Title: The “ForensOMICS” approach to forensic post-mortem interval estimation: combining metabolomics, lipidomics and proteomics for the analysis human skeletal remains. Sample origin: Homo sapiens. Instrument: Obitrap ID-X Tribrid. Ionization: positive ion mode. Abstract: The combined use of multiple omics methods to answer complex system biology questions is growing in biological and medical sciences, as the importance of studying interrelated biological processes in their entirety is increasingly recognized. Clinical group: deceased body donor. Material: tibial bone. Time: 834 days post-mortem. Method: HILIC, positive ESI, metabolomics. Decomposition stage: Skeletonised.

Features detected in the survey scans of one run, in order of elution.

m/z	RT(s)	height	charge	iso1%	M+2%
201.0976	370	8.8e4	-	-	-
131.0940	371	1.9e5	-	-	-
367.1608	371	6.8e4	-	-	-
196.0686	372	1.2e5	-	-	-
149.1280	372	2.1e5	-	-	-
523.3342	374	2.0e5	-	-	-
666.4208	374	1.0e5	-	-	-
467.8019	374	6.5e4	-	-	-
254.1128	375	2.8e5	1	12	-
176.1025	375	2.6e5	-	-	-
293.1213	375	2.5e5	-	-	-
187.1548	375	2.4e5	-	-	-
271.1393	375	2.2e5	1	12	-
464.2986	376	1.1e5	3	64	-
261.0896	376	6.9e4	-	-	-
183.0871	377	6.3e4	-	-	-
155.0535	378	1.5e5	-	-	-
272.2074	378	1.2e5	-	-	-
115.0862	378	1.3e5	-	-	-
538.3439	378	1.0e5	-	-	-
203.1385	378	8.9e4	-	-	-
213.1341	378	7.4e4	-	-	-
165.1018	379	2.2e5	-	-	-
243.1445	379	1.9e5	-	-	-
117.1018	379	8.9e4	-	-	-
242.1128	382	7.0e4	-	-	-
549.2655	382	2.4e5	1	37	-
125.0705	382	9.9e4	-	-	-
359.2105	382	7.1e4	-	-	-
569.3035	383	7.0e4	-	-	-
413.2140	383	6.3e4	-	-	-
144.9817	384	3.5e5	-	-	-
412.2186	384	1.9e5	-	-	-
129.1018	384	1.3e5	-	-	-
134.1171	384	1.2e5	-	-	-
434.2003	384	1.2e5	-	-	-
160.1075	384	7.5e4	-	-	-
345.1915	386	1.2e5	-	-	-
454.2766	386	7.1e4	-	-	-
709.9452	386	2.4e5	1	13	-
712.3286	386	1.5e5	-	-	-
214.1179	386	1.5e5	-	-	-
199.1184	386	9.4e4	-	-	-
171.1235	386	9.3e4	-	-	-
210.0843	386	7.0e4	-	-	-
354.1766	387	8.6e4	-	-	-
260.1345	389	1.8e5	-	-	-
907.5600	389	7.2e4	-	-	-
328.1605	389	3.2e5	1	15	-
173.4616	389	2.6e5	-	-	-
311.1340	389	2.2e5	-	-	-
350.1428	389	1.6e5	1	24	-
226.1655	389	1.3e5	-	-	-
254.1127	389	1.2e5	-	-	-
160.1327	389	1.1e5	-	-	-
356.1920	389	9.9e4	-	-	-
373.2191	389	9.0e4	-	-	-
554.3922	389	8.1e4	-	-	-
595.3181	389	6.8e4	-	-	-
471.2551	389	6.7e4	-	-	-
274.2732	389	6.5e4	-	-	-
621.3913	390	2.5e5	2	62	-
581.7010	390	1.7e5	-	-	-
420.1870	390	1.1e5	-	-	-
144.1013	390	9.7e4	-	-	-
548.2553	390	9.0e4	-	-	-
131.1173	390	7.6e4	-	-	-
533.8409	390	7.0e4	-	-	-
670.0878	390	6.5e4	3	73	-
665.4173	390	3.8e5	2	55	-
731.4567	390	3.2e5	2	77	-
709.4436	390	3.1e5	1	39	-
522.9997	390	3.1e5	-	-	-
552.3504	390	2.9e5	3	76	-
599.3781	390	2.9e5	1	19	-
643.4044	390	2.9e5	2	75	-
567.0256	390	2.8e5	3	61	-
775.4824	390	2.7e5	2	71	-
596.3760	390	2.6e5	3	63	-
538.0093	390	2.5e5	-	-	-
508.3244	390	2.5e5	3	96	-
493.2283	390	2.4e5	1	29	-
753.4696	390	2.4e5	1	68	-
797.4955	390	2.3e5	2	71	-
819.5087	390	2.1e5	2	72	-
863.5340	390	1.9e5	-	-	-
841.5213	390	1.8e5	2	84	-
478.9739	390	1.8e5	-	-	-
625.7272	390	1.7e5	-	-	-
187.1182	390	1.6e5	-	-	-
611.0517	390	1.5e5	-	-	-
254.1602	390	1.3e5	-	-	-
143.0810	390	1.3e5	-	-	-
511.3262	390	1.2e5	-	-	-
423.2743	390	1.1e5	-	-	-
885.5476	390	1.1e5	2	111	-
489.3132	390	1.0e5	-	-	-
445.2874	390	1.0e5	-	-	-
880.6116	390	9.7e4	-	-	-
908.0629	390	8.5e4	-	-	-
